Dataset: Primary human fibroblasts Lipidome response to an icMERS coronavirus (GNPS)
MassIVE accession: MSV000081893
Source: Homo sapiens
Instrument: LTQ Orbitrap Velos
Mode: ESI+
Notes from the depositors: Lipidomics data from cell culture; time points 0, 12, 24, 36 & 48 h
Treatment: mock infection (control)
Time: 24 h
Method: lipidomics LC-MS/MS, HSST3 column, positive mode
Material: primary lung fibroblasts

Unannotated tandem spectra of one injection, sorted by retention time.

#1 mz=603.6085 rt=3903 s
m/z;relative abundance
351.3652;7
365.3842;8
379.4319;9
393.4365;10
407.4564;9
421.4676;10
435.5079;14
449.4612;12
463.4781;14
477.5547;12
491.5445;10
505.6089;9
519.5919;15
533.6447;8
547.6525;8
567.6559;10
584.8603;8
585.7156;100

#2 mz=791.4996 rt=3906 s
m/z;relative abundance
184.0289;18
185.0612;4
322.0530;11
417.4787;28
435.5018;62
605.6949;12
606.6473;100
650.7397;4
772.8622;9
773.9592;12
774.6373;12

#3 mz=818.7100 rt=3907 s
m/z;relative abundance
184.0246;100
185.0174;19
185.9811;6
311.3807;8
633.6678;7
677.7584;13
800.8960;31
801.8038;4

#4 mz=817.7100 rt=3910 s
m/z;relative abundance
184.0828;100
185.0820;14
186.1061;4
676.8151;16
799.0883;4
799.8776;29

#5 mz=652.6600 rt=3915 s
m/z;relative abundance
300.3438;5
340.3837;4
396.4519;6
589.7653;5
606.7520;12
616.8253;9
633.9077;16
634.8123;100
635.7361;16

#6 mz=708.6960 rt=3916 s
m/z;relative abundance
184.0808;7
409.4203;19
537.7170;6
577.6869;8
603.7565;16
621.8508;21
632.7990;31
645.8000;8
650.7147;95
651.7605;44
652.6465;52
663.6589;15
672.8430;8
673.8442;25
674.8531;7
689.9139;25
690.8013;88
691.7856;100

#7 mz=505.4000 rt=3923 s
m/z;relative abundance
109.1407;8
123.0652;8
137.1288;8
151.1400;14
165.1214;5
179.2092;7
267.3257;6
295.3491;9
323.3759;11
337.3653;10
351.4319;12
379.4443;17
393.4857;13
433.4955;5
435.5263;11
473.4723;12
487.6510;100
488.5207;29

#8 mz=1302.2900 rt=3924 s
m/z;relative abundance
651.6809;18
674.7854;19
675.6746;22
677.7332;20
693.6790;43
694.7581;29
698.4297;17
699.7532;27
1056.4646;28
1060.2042;24
1172.3560;18
1200.3948;18
1242.4012;65
1244.0859;17
1270.2288;36
1271.2020;33
1284.3102;100
1285.3461;35

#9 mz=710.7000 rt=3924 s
m/z;relative abundance
109.1011;5
204.1007;4
232.0957;4
598.4426;18
652.6609;23
653.5040;9
654.5079;100
692.5948;4
692.6958;11

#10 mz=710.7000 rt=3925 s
m/z;relative abundance
341.3207;3
578.6009;3
634.7889;6
647.7733;3
650.7609;6
651.8290;3
652.8303;51
653.6720;53
654.6428;100
655.6133;13
666.7527;4
674.8865;4
675.8159;9
678.8712;4
681.8517;4
691.9570;13
692.8092;67
693.7826;17

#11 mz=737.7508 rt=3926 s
m/z;relative abundance
413.2567;34
485.4888;5
606.8641;4
620.8306;5
639.7250;6
674.8564;5
676.9523;4
677.8539;8
679.8127;23
681.6553;65
691.8999;5
701.8383;7
702.7257;20
705.7543;7
709.7767;6
719.0348;13
719.8328;100
720.7675;33

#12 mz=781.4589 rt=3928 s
m/z;relative abundance
340.0401;15
389.4336;39
407.4587;100
408.1289;4
763.5653;8
764.5078;27

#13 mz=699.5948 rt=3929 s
m/z;relative abundance
269.2802;4
357.3365;48
375.3506;16
429.3711;100
429.9854;4
680.8021;5
681.7263;50

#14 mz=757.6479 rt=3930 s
m/z;relative abundance
616.7607;6
626.7615;6
640.8164;11
644.7865;7
645.6686;7
672.8240;10
684.0118;5
697.7648;14
698.6760;5
699.7347;51
700.6880;4
701.7242;6
712.7114;5
721.8583;12
725.7708;12
738.8912;19
739.8400;100
740.8519;10

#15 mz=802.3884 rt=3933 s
m/z;relative abundance
184.0483;100
184.9243;6
661.7690;75
741.9435;3
742.9956;7
743.8236;3
744.9169;4
765.8723;3
767.0323;3
770.1171;3
770.9824;4
783.8811;39
784.8715;40
785.7198;3

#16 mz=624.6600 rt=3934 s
m/z;relative abundance
267.3326;18
268.3379;16
357.3566;12
605.8413;51
606.8101;100
607.4729;8

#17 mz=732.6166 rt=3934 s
m/z;relative abundance
102.9849;10
120.9954;43
184.0732;100
193.0162;9

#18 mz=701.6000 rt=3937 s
m/z;relative abundance
357.3587;34
358.3462;41
359.3270;32
375.4344;11
376.3521;14
377.3542;10
429.4088;61
430.3947;91
431.3881;76
448.4849;3
641.7562;5
642.8250;4
643.8593;6
665.8800;4
669.9013;3
682.7430;83
683.7639;100
684.6791;3

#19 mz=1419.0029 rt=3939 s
m/z;relative abundance
605.4401;24
791.7910;32
792.7881;58
808.7578;54
812.7428;41
844.7629;26
937.2261;25
1039.2410;26
1059.3002;22
1119.1956;23
1173.4945;31
1359.3811;61
1369.5273;31
1375.8984;31
1383.7510;62
1400.8551;55
1401.5851;100
1402.1945;43

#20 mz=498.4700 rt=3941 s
m/z;relative abundance
240.2687;1
241.2717;1
268.2998;1
269.3031;1
297.3346;1
479.5378;1
498.4660;100

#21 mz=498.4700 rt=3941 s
m/z;relative abundance
479.6360;100

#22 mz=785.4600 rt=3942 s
m/z;relative abundance
106.8918;5
145.0207;4
163.0130;4
184.0729;100
185.0762;7
207.9960;7
223.1369;4
260.0310;4
363.0829;4
366.8499;4
525.5728;7
621.3148;4
691.2349;4
782.4532;4

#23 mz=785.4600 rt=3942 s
m/z;relative abundance
184.0462;41
342.1028;10
389.4485;6
390.4460;22
408.5026;34
409.4973;64
697.7406;6
725.5646;34
726.7085;15
727.8217;13
729.7799;7
741.8433;6
744.0038;6
749.9215;7
753.9044;6
766.9358;50
767.8588;100
768.5493;56

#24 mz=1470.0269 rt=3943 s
m/z;relative abundance
725.0499;22
844.8784;30
847.0377;27
853.6185;46
869.5576;46
870.6174;61
871.6731;90
873.5439;24
879.5839;100
880.7932;40
897.6421;91
898.6838;32
899.6588;25
1411.5142;26
1430.3398;48
1439.3000;40
1452.3691;50
1453.3685;89

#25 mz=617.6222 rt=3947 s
m/z;relative abundance
267.2426;10
281.2232;11
295.2578;10
309.3070;11
323.3256;11
337.3226;11
351.3839;13
365.3760;12
379.4102;12
393.4525;12
407.4217;14
421.4566;11
435.4761;12
449.4933;11
477.4771;10
533.6472;10
561.6560;10
599.7156;100

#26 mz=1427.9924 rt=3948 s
m/z;relative abundance
575.7618;15
576.6837;19
817.7952;13
849.5791;31
850.6182;22
851.6179;43
867.6466;15
879.8214;21
881.8075;14
903.8313;15
996.2330;12
1048.3837;14
1090.0925;15
1186.3496;17
1368.5623;24
1395.6244;21
1409.4333;20
1410.4374;100

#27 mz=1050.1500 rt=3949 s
m/z;relative abundance
524.5760;50
525.5795;100
526.5831;49

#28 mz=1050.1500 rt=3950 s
m/z;relative abundance
524.7762;58
525.6936;100
526.6273;46

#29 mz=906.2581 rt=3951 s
m/z;relative abundance
149.0448;53
167.0553;16
184.0732;23
221.0841;58
225.0428;47
239.0947;40
281.0510;31
285.0095;37
295.1030;5
299.0617;57
341.0177;46
344.9769;12
355.0698;100
359.0284;91
400.9847;14
415.0364;19
418.9953;11
429.0886;29

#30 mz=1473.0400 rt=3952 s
m/z;relative abundance
575.6188;19
602.7105;16
852.5598;21
853.6161;24
854.6875;33
871.6195;64
872.6758;63
873.6187;26
874.5387;28
879.6423;51
880.5781;36
881.6516;20
895.6346;16
897.6389;83
898.5713;100
900.1542;39
900.9847;15
1454.8805;32

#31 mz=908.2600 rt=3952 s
m/z;relative abundance
149.0447;100
167.0553;32
221.0839;71
225.0426;73
239.0945;45
281.0508;35
285.0093;63
287.0063;20
299.0614;60
300.0618;20
301.0584;24
341.0173;33
355.0695;45
356.0702;22
357.0674;25
359.0283;80
360.0285;35
361.0256;43

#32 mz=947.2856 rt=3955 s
m/z;relative abundance
601.6880;8
622.1823;8
715.9390;8
801.4764;8
830.0823;9
844.1061;8
859.1752;10
879.9294;8
886.9980;12
887.9740;17
889.0883;19
898.0559;11
910.9998;14
912.1128;23
913.1421;10
915.1052;17
929.0525;100
930.0616;68

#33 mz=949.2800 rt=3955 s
m/z;relative abundance
116.0504;6
118.1393;4
160.0647;4
183.9195;4
184.0730;100
185.0765;19
186.0773;7
211.2583;4
295.8148;5
375.3206;4
425.8454;4
438.7557;5
496.8690;4
585.8038;7

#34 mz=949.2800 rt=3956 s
m/z;relative abundance
524.6415;9
872.9000;9
888.0883;12
889.0468;14
889.9600;18
890.8625;21
891.9204;13
893.0835;8
893.7362;7
903.0280;10
913.0232;11
913.9465;34
916.1029;7
917.1362;13
917.9778;8
930.9657;100
931.9197;77
932.8745;14

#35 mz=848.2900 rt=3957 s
m/z;relative abundance
149.0447;55
151.0412;6
167.0551;18
184.0730;100
185.0766;8
221.0838;61
222.0847;14
223.0803;11
225.0426;63
226.0424;16
227.0383;13
239.0944;38
240.0952;9
241.0908;8
281.0503;15
299.0614;26
300.0619;10
301.0583;9

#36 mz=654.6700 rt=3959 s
m/z;relative abundance
266.2835;7
267.2867;10
284.2946;10
285.2979;22
286.2995;6
303.3089;4
304.3138;4
368.3931;5
369.3908;6
596.6131;9
597.6134;11
598.4453;34
608.6666;4
635.6895;11
636.6559;100
637.6487;11
653.0250;5
653.1265;6

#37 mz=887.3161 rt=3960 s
m/z;relative abundance
307.2833;5
577.6542;5
799.9352;8
812.9690;5
825.0525;5
826.3020;6
826.9940;20
827.8868;25
828.9800;17
829.9198;8
841.1265;7
843.0742;6
850.9803;7
851.9456;8
854.9554;8
868.9595;100
869.9409;71
871.0833;6

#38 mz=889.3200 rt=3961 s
m/z;relative abundance
658.9576;9
801.0192;11
815.2324;9
828.1998;9
829.1387;36
829.8193;33
830.8706;33
831.9330;23
833.9192;8
842.9984;9
853.0262;11
853.9872;17
854.8805;9
856.8185;11
857.8524;18
870.9753;100
871.9762;94
873.1273;15

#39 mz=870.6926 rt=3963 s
m/z;relative abundance
184.0380;100
184.8172;5
685.7054;9
729.8827;4
758.8744;3
782.0101;3
810.8903;9
811.9067;12
812.9620;8
824.0175;3
826.9189;3
827.7540;10
835.0381;5
838.8879;9
852.0039;25
852.9376;68
854.0103;6

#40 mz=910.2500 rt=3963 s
m/z;relative abundance
341.1375;13
342.0986;14
343.1096;21
355.1011;25
356.1136;22
357.1272;43
358.1176;16
359.1779;15
429.1579;45
430.2029;47
431.1815;100
432.1719;41
433.2257;32
850.8114;10
851.9497;12
852.9618;9
891.9976;54
893.1039;55

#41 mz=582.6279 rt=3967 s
m/z;relative abundance
272.3167;5
329.3977;11
522.6362;10
523.5274;7
524.5798;13
525.9044;10
527.5392;22
535.7107;5
536.8161;7
546.7247;9
547.6423;13
548.7801;6
551.6505;7
563.7239;40
564.6998;100
565.6013;53
566.5311;6

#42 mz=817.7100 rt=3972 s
m/z;relative abundance
184.0284;100
184.9483;17
186.0270;5
676.7618;5
757.8801;4
785.8286;4
798.8528;7
799.8524;44
800.9078;3

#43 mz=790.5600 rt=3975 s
m/z;relative abundance
184.0503;39
184.9739;8
518.7557;4
604.7804;4
605.6961;100
649.6619;8
747.7076;4
771.9192;12
772.9033;15

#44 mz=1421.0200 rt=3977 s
m/z;relative abundance
770.7553;32
786.1730;24
793.9580;23
796.8649;25
822.0562;23
838.7729;32
871.8789;28
872.7695;25
897.0558;28
1019.7797;25
1024.9169;33
1189.0763;24
1293.2418;27
1361.4995;50
1389.2382;54
1402.4209;41
1403.3964;100
1404.3008;24

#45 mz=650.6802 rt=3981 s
m/z;relative abundance
324.3815;7
366.4527;7
380.4683;5
382.4611;7
566.7583;16
590.5986;5
592.7424;6
604.7927;6
614.8146;4
616.8176;4
621.8411;4
631.8416;11
632.8234;100
633.8062;18

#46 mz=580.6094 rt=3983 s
m/z;relative abundance
268.3061;13
272.3082;41
282.2991;9
284.3543;13
296.3567;17
300.3488;60
310.3859;8
314.3293;52
324.3511;15
328.3898;43
356.4386;24
520.6118;10
545.6640;9
546.7200;7
552.7611;8
561.7125;19
562.7224;100
563.6946;35

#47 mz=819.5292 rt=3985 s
m/z;relative abundance
183.9862;20
185.0545;4
321.9503;16
445.4879;53
463.5084;100
633.8264;3
634.7314;9
760.8950;4
800.9089;20
801.9037;23
802.6239;18

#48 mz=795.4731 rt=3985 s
m/z;relative abundance
184.0896;7
264.2548;9
340.0278;13
421.4763;100
614.7084;17
615.8152;14
632.7456;4
633.8005;6
654.6921;11
735.8059;4
736.7384;7
737.7734;4
738.8702;6
739.7028;20
776.8723;19
777.8986;46
778.6235;30

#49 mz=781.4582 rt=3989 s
m/z;relative abundance
340.0253;15
389.4291;42
392.3334;4
407.4178;100
640.6681;4
656.8278;3
721.5497;5
725.7582;8
763.0159;13
763.9504;23
764.5690;23

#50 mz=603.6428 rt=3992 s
m/z;relative abundance
247.2733;8
265.2915;36
319.3259;4
321.3438;11
323.3796;4
337.4006;4
393.4657;5
477.5689;6
519.6840;8
529.6311;12
543.7028;4
545.6793;14
547.7148;8
561.7195;8
567.7609;8
584.7447;13
585.7350;100
586.6682;13

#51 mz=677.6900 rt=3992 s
m/z;relative abundance
352.3965;5
393.4748;4
546.7558;7
603.8097;4
617.7059;12
618.7458;7
619.7352;8
620.7250;7
621.6818;18
632.8788;4
641.7706;9
643.8515;4
644.8289;5
645.7682;7
649.8066;6
658.8301;28
659.8068;100
660.7878;22

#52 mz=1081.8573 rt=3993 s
m/z;relative abundance
109.1015;4
121.1014;4
184.0723;5
297.0248;4
431.3070;4
445.3178;32
446.3239;5
471.3344;9
473.3494;100
474.3528;13
475.3575;5
501.3823;5
605.5497;7
606.5550;11
744.3433;3
984.7252;3
1023.9104;4
1064.0132;5

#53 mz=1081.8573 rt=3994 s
m/z;relative abundance
445.4672;34
473.4058;100
474.4729;24
475.4046;14
477.3470;15
603.6791;13
605.6301;55
606.7485;67
781.7256;30
1021.2260;12
1022.2152;20
1024.2167;16
1038.2435;11
1050.1135;31
1052.9882;13
1063.1956;37
1064.1537;97
1065.2130;15

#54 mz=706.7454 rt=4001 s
m/z;relative abundance
184.0700;29
565.6848;4
580.6052;9
590.8964;5
646.8582;8
647.8976;4
648.8281;20
650.7994;4
660.9193;3
670.9478;8
671.9420;4
672.9879;6
674.7997;5
676.7958;4
687.8903;19
688.8715;100
689.8219;41

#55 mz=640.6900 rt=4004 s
m/z;relative abundance
201.0676;6
568.7368;6
596.6915;3
604.7925;14
605.7536;20
622.7538;100
623.7907;9

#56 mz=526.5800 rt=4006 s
m/z;relative abundance
507.8146;100
508.8106;6

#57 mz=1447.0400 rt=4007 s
m/z;relative abundance
574.8127;49
786.8911;41
838.0002;40
842.4327;80
844.7856;56
853.6782;59
871.6940;59
897.5886;67
1069.0116;43
1165.1117;48
1194.5264;50
1386.3644;68
1387.4838;40
1410.4071;58
1411.9404;51
1415.2993;100
1428.8336;56
1429.5944;56

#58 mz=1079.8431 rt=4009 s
m/z;relative abundance
473.4048;55
474.4595;19
491.5238;14
505.5043;17
525.7384;29
526.7904;38
527.6183;15
553.7701;27
554.6920;33
555.5782;13
667.4348;14
779.7074;29
891.4557;13
1020.0844;27
1048.0330;100
1061.1195;43
1062.1255;88
1063.0708;12

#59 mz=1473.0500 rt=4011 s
m/z;relative abundance
770.6027;22
853.7125;23
869.7251;24
870.9144;24
871.6747;100
872.7322;38
877.8011;21
878.6042;22
879.5106;33
895.7644;38
897.6370;53
898.6448;41
899.6787;21
1237.6075;22
1437.1824;30
1454.5433;29
1455.6240;57
1456.4011;23

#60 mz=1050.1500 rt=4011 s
m/z;relative abundance
524.5757;49
525.5793;100
526.5828;51

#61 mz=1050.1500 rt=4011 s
m/z;relative abundance
524.7618;57
525.6899;100
526.6467;44

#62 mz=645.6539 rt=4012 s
m/z;relative abundance
365.4064;6
379.4311;7
393.4526;9
407.4736;9
421.4995;10
435.4836;10
449.5331;10
491.6855;11
505.6145;11
533.7009;9
547.6706;9
561.6817;12
575.6929;7
587.7103;9
589.7220;6
609.7755;10
626.9481;8
627.7823;100

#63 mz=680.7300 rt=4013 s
m/z;relative abundance
549.7924;5
644.8788;11
661.9863;11
662.9092;100
663.8968;27

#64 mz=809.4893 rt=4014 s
m/z;relative abundance
184.1001;12
291.3489;6
319.3474;7
321.3940;5
333.3901;5
340.0486;72
341.0098;6
418.5117;53
434.7845;23
436.4923;100
452.5385;5
750.7244;17
751.6919;18
753.7802;9
791.0599;10
792.0596;44
792.7233;54
793.6698;16

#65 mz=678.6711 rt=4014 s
m/z;relative abundance
368.4384;5
548.7704;18
623.6553;5
644.8423;8
660.9063;25
661.8469;50
662.8782;100

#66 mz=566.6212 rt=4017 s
m/z;relative abundance
267.2897;6
281.3474;5
300.3665;36
309.3605;5
310.3876;3
547.7855;4
548.8030;20
549.6888;100

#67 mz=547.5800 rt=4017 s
m/z;relative abundance
123.1120;6
151.1512;12
193.1944;7
207.2099;5
267.3027;7
295.3689;6
306.3667;10
309.3789;9
323.3676;6
337.3804;8
365.4343;8
379.4492;11
393.4849;11
421.5190;15
449.5395;5
491.6630;7
529.6322;100
530.6261;29

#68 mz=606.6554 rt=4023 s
m/z;relative abundance
265.2630;10
548.7185;40
556.7241;14
570.7668;8
574.6127;13
578.7686;19
587.8496;17
588.7827;100
589.7618;12

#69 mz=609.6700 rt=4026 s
m/z;relative abundance
221.1151;5
281.0785;6
355.1504;100
371.2524;5
553.6907;5
563.7298;5
577.2325;6
590.7650;20
591.7685;29
592.7255;12
593.4457;3

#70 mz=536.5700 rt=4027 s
m/z;relative abundance
281.1021;16
503.1797;31
519.1487;100

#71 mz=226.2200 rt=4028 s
m/z;relative abundance
109.1360;3
122.0995;6
141.1494;26
142.0793;5
166.1383;41
167.1510;100
168.0296;11
183.1276;3
184.1960;3
209.1959;19

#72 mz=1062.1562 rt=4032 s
m/z;relative abundance
296.3310;3
524.5759;98
525.5797;19
538.5913;100
539.5947;21

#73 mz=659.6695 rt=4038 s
m/z;relative abundance
295.2898;8
337.3394;8
351.3906;9
365.3987;10
379.4125;8
393.4528;10
407.4711;10
421.4988;8
435.5116;8
449.5375;9
491.5839;8
519.6196;8
601.7312;9
603.7275;8
613.7793;8
623.7896;10
640.7741;9
641.7838;100

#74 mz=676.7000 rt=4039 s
m/z;relative abundance
336.3884;3
364.4507;4
603.7768;5
604.7773;6
616.7509;5
617.9833;3
618.7742;13
620.7453;6
631.8136;3
640.7172;6
641.7829;10
643.8752;11
644.8106;18
646.8802;4
648.8322;6
657.8997;11
658.8366;100
659.8082;64
